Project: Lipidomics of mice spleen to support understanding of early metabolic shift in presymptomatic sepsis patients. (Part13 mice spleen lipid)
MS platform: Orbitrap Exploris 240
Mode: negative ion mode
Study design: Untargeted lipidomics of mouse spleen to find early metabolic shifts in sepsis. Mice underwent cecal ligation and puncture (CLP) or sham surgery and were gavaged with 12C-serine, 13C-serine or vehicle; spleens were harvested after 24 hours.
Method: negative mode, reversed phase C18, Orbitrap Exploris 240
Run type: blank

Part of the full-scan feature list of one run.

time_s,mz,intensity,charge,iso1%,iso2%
550,492.361,2.3e4,-,-,-
551,696.795,2.6e4,-,-,-
551,254.917,2.4e4,-,-,-
552,576.802,4.6e4,-,-,-
552,722.795,4.2e4,-,-,-
552,305.927,4.0e4,-,-,-
552,660.824,4.0e4,-,-,-
552,774.808,3.5e4,-,-,-
552,306.919,3.2e4,-,-,-
552,381.859,3.1e4,-,-,-
552,445.109,2.8e4,-,-,-
552,608.331,2.7e4,-,-,-
552,582.880,2.6e4,-,-,-
552,706.760,2.5e4,-,-,-
552,790.782,2.5e4,-,-,-
552,277.184,5.0e4,-,-,-
552,446.846,4.9e4,-,-,-
552,514.833,4.1e4,-,-,-
552,603.809,3.8e4,-,-,-
552,595.121,3.6e4,-,-,-
552,436.877,3.1e4,-,-,-
552,305.215,2.9e4,-,-,-
552,627.256,2.8e4,-,-,-
552,544.184,2.6e4,-,-,-
552,517.833,2.3e4,-,-,-
552,609.826,2.3e4,-,-,-
553,309.174,4.9e4,-,-,-
553,384.875,3.7e4,-,-,-
553,505.802,2.9e4,3,90,-
553,384.161,2.9e4,-,-,-
553,353.200,2.7e4,-,-,-
553,390.873,2.4e4,-,-,-
553,233.931,2.4e4,-,-,-
554,592.837,5.4e4,-,-,-
554,712.838,3.2e4,-,-,-
554,337.205,2.4e4,-,-,-
554,519.849,2.3e4,-,-,-
554,243.956,2.3e4,-,-,-
554,491.830,2.3e4,-,-,-
554,298.156,4.8e4,-,-,-
554,291.200,4.4e4,-,-,-
554,211.831,3.6e4,-,-,-
554,241.056,3.3e4,-,-,-
554,805.195,3.0e4,-,-,-
554,203.060,2.7e4,-,-,-
554,564.829,2.6e4,-,-,-
554,214.783,2.6e4,-,-,-
554,387.097,2.5e4,-,-,-
554,355.855,2.3e4,-,-,-
555,203.844,5.2e4,-,-,-
555,626.253,4.8e4,-,-,-
555,233.914,3.7e4,-,-,-
555,272.959,3.0e4,-,-,-
555,293.884,2.9e4,-,-,-
555,241.758,2.8e4,-,-,-
555,281.950,2.7e4,-,-,-
555,241.883,2.6e4,-,-,-
555,458.129,2.3e4,-,-,-
555,256.940,2.3e4,-,-,-
556,644.788,4.9e4,-,-,-
556,582.819,4.0e4,-,-,-
556,227.494,3.3e4,-,-,-
556,804.197,3.2e4,-,-,-
556,411.881,2.9e4,-,-,-
556,504.863,2.5e4,-,-,-
556,500.142,2.4e4,-,-,-
556,752.814,2.3e4,-,-,-
556,222.842,5.1e4,-,-,-
556,394.891,4.4e4,-,-,-
556,508.816,3.5e4,-,-,-
556,631.818,3.0e4,-,-,-
556,797.604,2.5e4,-,-,-
557,454.135,4.0e4,-,-,-
557,323.997,2.7e4,-,-,-
557,221.850,2.6e4,-,-,-
557,836.778,2.5e4,-,-,-
558,473.851,4.5e4,-,-,-
558,342.824,2.7e4,-,-,-
558,588.820,2.5e4,-,-,-
558,216.781,2.5e4,-,-,-
558,308.935,2.8e4,-,-,-
558,619.223,2.6e4,-,-,-
559,273.918,3.8e4,-,-,-
559,712.774,3.0e4,-,-,-
559,212.929,2.7e4,-,-,-
559,238.932,2.3e4,-,-,-
560,223.848,2.8e4,-,-,-
560,517.112,2.3e4,-,-,-
561,587.978,2.9e4,-,-,-
561,348.879,2.4e4,-,-,-
561,407.187,2.3e4,-,-,-
562,521.991,3.1e4,-,-,-
562,302.899,2.3e4,-,-,-
563,634.761,3.1e4,-,-,-
564,362.940,4.0e4,-,-,-
564,585.981,3.3e4,-,-,-
564,671.796,2.8e4,-,-,-
565,400.783,2.6e4,-,-,-
565,573.790,2.5e4,-,-,-
565,299.919,2.4e4,-,-,-
565,659.999,2.3e4,-,-,-
565,213.870,2.2e4,-,-,-
566,503.066,2.3e4,-,-,-
568,295.043,3.7e4,-,-,-
569,748.742,3.1e4,-,-,-
569,314.735,3.0e4,-,-,-
569,448.100,3.0e4,-,-,-
569,227.492,2.3e4,-,-,-
570,686.772,3.5e4,-,-,-
570,309.895,3.2e4,-,-,-
570,641.777,2.7e4,-,-,-
570,251.787,2.6e4,-,-,-
570,229.881,2.4e4,-,-,-
570,521.846,2.8e4,-,-,-
571,273.881,2.3e4,-,-,-
572,755.760,3.3e4,-,-,-
572,972.106,3.2e4,-,-,-
572,696.793,2.3e4,-,-,-
573,680.756,3.0e4,-,-,-
573,508.816,2.7e4,-,-,-
573,544.841,2.4e4,-,-,-
573,491.829,2.3e4,-,-,-
573,274.960,2.3e4,-,-,-
574,387.097,2.8e4,-,-,-
574,329.085,2.4e4,-,-,-
574,634.822,2.3e4,-,-,-
574,973.106,2.7e4,-,-,-
574,449.846,2.3e4,-,-,-
575,563.832,3.2e4,-,-,-
575,706.760,2.7e4,-,-,-
576,222.811,4.7e4,-,-,-
576,970.108,3.1e4,-,-,-
576,565.281,3.0e4,-,-,-
576,419.074,2.7e4,-,-,-
576,225.025,2.3e4,-,-,-
576,393.171,2.3e4,-,-,-
576,460.875,2.4e4,-,-,-
577,238.873,2.5e4,-,-,-
577,588.820,2.4e4,-,-,-
577,878.215,2.4e4,-,-,-
577,528.863,2.4e4,-,-,-
578,515.115,2.8e4,-,-,-
578,308.936,2.6e4,-,-,-
578,233.931,2.4e4,-,-,-
579,275.906,3.3e4,-,-,-
579,745.137,3.0e4,-,-,-
580,634.821,2.4e4,-,-,-
580,214.783,2.3e4,-,-,-
580,768.791,4.2e4,-,-,-
580,564.829,2.9e4,-,-,-
580,243.947,2.7e4,-,-,-
581,589.833,2.4e4,-,-,-
581,302.899,2.4e4,-,-,-
581,479.800,2.3e4,-,-,-
582,525.866,2.8e4,-,-,-
582,223.848,2.6e4,-,-,-
582,655.824,2.6e4,-,-,-
582,631.817,2.6e4,-,-,-
582,405.863,2.5e4,-,-,-
583,429.877,2.4e4,-,-,-
583,520.832,2.3e4,-,-,-
584,504.864,2.4e4,-,-,-
584,417.077,2.7e4,-,-,-
584,385.892,2.3e4,-,-,-
584,784.764,2.3e4,-,-,-
585,227.796,5.5e4,-,-,-
585,241.883,2.6e4,-,-,-
585,262.892,2.3e4,-,-,-
585,280.941,2.3e4,-,-,-
585,390.873,2.2e4,-,-,-
586,250.980,3.1e4,-,-,-
586,367.907,2.9e4,-,-,-
586,437.848,2.4e4,-,-,-
587,356.911,2.5e4,-,-,-
588,203.060,2.3e4,-,-,-
589,255.770,3.8e4,-,-,-
589,513.959,3.1e4,-,-,-
589,511.962,2.5e4,-,-,-
591,644.787,3.1e4,-,-,-
591,706.759,2.6e4,-,-,-
592,212.929,3.0e4,-,-,-
592,362.922,2.4e4,-,-,-
592,393.171,2.3e4,-,-,-
592,634.761,3.5e4,-,-,-
592,229.881,2.2e4,-,-,-
593,564.829,2.6e4,-,-,-
593,514.833,2.5e4,-,-,-
593,712.774,2.4e4,-,-,-
593,445.109,2.3e4,-,-,-
594,696.794,3.1e4,-,-,-
594,660.000,2.8e4,-,-,-
594,626.253,2.7e4,-,-,-
594,566.774,2.5e4,-,-,-
594,253.772,2.6e4,-,-,-
594,587.978,2.6e4,-,-,-
594,241.758,2.3e4,-,-,-
595,508.816,3.1e4,-,-,-
595,588.821,2.9e4,-,-,-
595,436.877,2.7e4,-,-,-
595,462.879,2.6e4,-,-,-
595,712.837,2.4e4,-,-,-
595,274.960,2.4e4,-,-,-
596,238.872,2.4e4,-,-,-
596,630.803,2.4e4,-,-,-
596,236.929,2.4e4,-,-,-
596,836.777,2.3e4,-,-,-
596,577.084,3.0e4,-,-,-
596,411.881,2.8e4,-,-,-
596,254.924,2.7e4,-,-,-
597,308.935,2.9e4,-,-,-
597,328.880,2.3e4,-,-,-
598,241.883,2.8e4,-,-,-
598,530.867,2.4e4,-,-,-
598,702.808,3.0e4,-,-,-
598,576.174,2.7e4,-,-,-
598,635.761,2.3e4,-,-,-
599,628.806,3.7e4,-,-,-
599,634.821,2.3e4,-,-,-
600,230.766,4.2e4,-,-,-
600,458.129,2.5e4,-,-,-
600,661.996,2.5e4,-,-,-
600,619.222,2.4e4,-,-,-
600,262.857,2.3e4,-,-,-
600,223.899,3.1e4,-,-,-
600,593.852,2.6e4,-,-,-
600,573.790,2.4e4,-,-,-
601,505.802,3.6e4,-,-,-
602,307.856,3.1e4,-,-,-
602,248.849,3.0e4,-,-,-
602,519.850,2.6e4,-,-,-
602,387.876,2.6e4,-,-,-
602,281.950,2.4e4,-,-,-
602,281.854,2.4e4,-,-,-
602,790.782,2.9e4,-,-,-
602,223.848,2.7e4,-,-,-
603,227.493,2.4e4,-,-,-
604,693.789,2.4e4,-,-,-
604,804.197,3.7e4,-,-,-
604,216.780,2.8e4,-,-,-
604,280.905,2.3e4,-,-,-
604,328.880,2.3e4,-,-,-
605,712.775,2.8e4,-,-,-
606,696.794,2.3e4,-,-,-
606,492.831,3.7e4,-,-,-
606,506.132,2.4e4,-,-,-
608,309.895,3.4e4,-,-,-
608,508.816,3.3e4,-,-,-
608,650.797,2.8e4,-,-,-
608,544.184,2.6e4,-,-,-
608,587.837,2.7e4,-,-,-
608,517.112,2.7e4,-,-,-
609,564.148,2.5e4,-,-,-
609,564.829,2.3e4,-,-,-
610,213.870,3.7e4,-,-,-
610,617.226,3.3e4,-,-,-
610,836.779,3.0e4,-,-,-
610,712.838,2.5e4,-,-,-
610,416.846,4.3e4,-,-,-
610,367.906,4.0e4,-,-,-
610,323.997,3.9e4,-,-,-
610,390.872,3.9e4,-,-,-
610,281.950,3.6e4,-,-,-
610,247.840,3.2e4,-,-,-
610,342.824,3.1e4,-,-,-
610,603.810,2.8e4,-,-,-
610,204.980,2.6e4,-,-,-
610,326.946,2.5e4,-,-,-
611,491.830,2.3e4,-,-,-
612,354.913,3.1e4,-,-,-
612,387.097,3.1e4,-,-,-
612,393.172,2.5e4,-,-,-
612,225.025,2.4e4,-,-,-
613,745.138,2.8e4,-,-,-
613,328.880,2.6e4,-,-,-
613,370.887,2.3e4,-,-,-
614,254.917,2.8e4,-,-,-
614,582.880,2.7e4,-,-,-
614,238.932,2.5e4,-,-,-
614,400.783,2.4e4,-,-,-
614,242.852,5.3e4,-,-,-
614,696.794,2.9e4,-,-,-
615,458.861,2.3e4,-,-,-
616,436.877,2.8e4,-,-,-
616,277.821,2.8e4,-,-,-
617,201.822,3.4e4,-,-,-
617,319.889,2.8e4,-,-,-
617,315.075,2.6e4,-,-,-
618,514.833,3.4e4,-,-,-
618,680.756,4.2e4,-,-,-
618,299.905,3.7e4,-,-,-
618,262.857,3.4e4,-,-,-
618,353.200,2.4e4,-,-,-
619,661.996,2.7e4,-,-,-
621,635.759,2.8e4,-,-,-
621,500.141,2.3e4,-,-,-
622,214.783,2.5e4,-,-,-
623,298.156,2.7e4,-,-,-
623,257.955,2.3e4,-,-,-
624,589.833,3.0e4,-,-,-
624,748.743,2.8e4,-,-,-
624,379.156,2.5e4,-,-,-
624,314.735,2.4e4,-,-,-
625,305.900,2.8e4,-,-,-
625,712.838,2.4e4,-,-,-
625,370.886,2.3e4,-,-,-
626,745.138,2.5e4,-,-,-
626,517.833,2.3e4,-,-,-
627,262.893,2.6e4,-,-,-
627,460.875,2.6e4,-,-,-
628,805.195,2.6e4,-,-,-
628,544.184,2.4e4,-,-,-
629,405.864,2.6e4,-,-,-
629,566.774,2.3e4,-,-,-
630,666.060,2.7e4,-,-,-
630,227.493,2.4e4,-,-,-
631,306.919,3.0e4,-,-,-
631,491.359,2.6e4,-,-,-
631,371.840,2.3e4,-,-,-
631,331.979,2.4e4,-,-,-
632,359.973,4.9e4,-,-,-
632,521.990,3.5e4,-,-,-
632,298.156,2.3e4,-,-,-
633,320.875,3.5e4,-,-,-
633,631.817,3.0e4,-,-,-
633,508.816,2.9e4,-,-,-
633,644.788,3.3e4,-,-,-
633,1125.174,2.7e4,-,-,-
633,203.060,2.6e4,-,-,-
634,1142.086,3.1e4,1,81,-
634,519.850,2.5e4,-,-,-
634,458.861,2.4e4,-,-,-
635,659.999,3.2e4,-,-,-
635,878.215,2.6e4,-,-,-
635,560.885,2.3e4,-,-,-
635,381.858,3.1e4,-,-,-
635,256.822,2.8e4,-,-,-
636,223.848,2.9e4,-,-,-
636,258.819,2.2e4,-,-,-
637,1099.214,3.5e4,-,-,-
637,436.816,2.6e4,-,-,-
637,680.757,2.7e4,-,-,-
637,318.852,2.5e4,-,-,-
637,1128.121,2.5e4,-,-,-
637,842.795,2.3e4,-,-,-
638,587.978,2.8e4,-,-,-
638,517.112,2.3e4,-,-,-
639,447.972,2.3e4,-,-,-
639,309.174,3.2e4,-,-,-
639,585.981,3.0e4,-,-,-
639,556.815,2.8e4,-,-,-
640,257.768,2.4e4,-,-,-
640,790.782,2.4e4,-,-,-
641,225.025,2.8e4,-,-,-
641,238.932,2.4e4,-,-,-
642,634.822,2.5e4,-,-,-
642,587.836,2.4e4,-,-,-
642,758.767,2.4e4,-,-,-
643,208.936,2.9e4,-,-,-
643,774.747,2.6e4,-,-,-
643,515.115,3.1e4,-,-,-
644,462.117,2.5e4,-,-,-
645,343.910,4.5e4,-,-,-
645,254.924,2.6e4,-,-,-
645,745.138,2.3e4,-,-,-
645,213.870,3.1e4,-,-,-
645,281.854,2.7e4,-,-,-
645,576.174,2.4e4,-,-,-
646,693.790,3.1e4,-,-,-
646,223.899,2.8e4,-,-,-
647,411.881,2.6e4,-,-,-
647,462.879,2.5e4,-,-,-
647,227.492,2.5e4,-,-,-
647,563.832,2.5e4,-,-,-
647,589.833,2.3e4,-,-,-
647,284.899,2.3e4,-,-,-
648,393.171,3.1e4,-,-,-
648,336.930,2.5e4,-,-,-
649,234.912,2.3e4,-,-,-
650,495.108,3.8e4,-,-,-
650,564.829,2.5e4,-,-,-
651,530.867,2.8e4,-,-,-
651,544.184,2.3e4,-,-,-
653,680.756,2.5e4,-,-,-
653,305.216,2.5e4,-,-,-
653,748.744,2.3e4,-,-,-
653,877.215,2.3e4,-,-,-
654,342.051,4.0e4,-,-,-
655,595.121,2.6e4,-,-,-
655,551.800,3.4e4,-,-,-
655,836.778,2.3e4,-,-,-
655,878.218,2.3e4,-,-,-
657,308.935,2.9e4,-,-,-
657,367.906,2.5e4,-,-,-
657,504.864,2.4e4,-,-,-
657,224.028,3.4e4,-,-,-
657,247.840,3.2e4,-,-,-
657,450.845,2.4e4,-,-,-
657,745.138,2.3e4,-,-,-
658,441.892,2.5e4,-,-,-
658,328.880,2.4e4,-,-,-
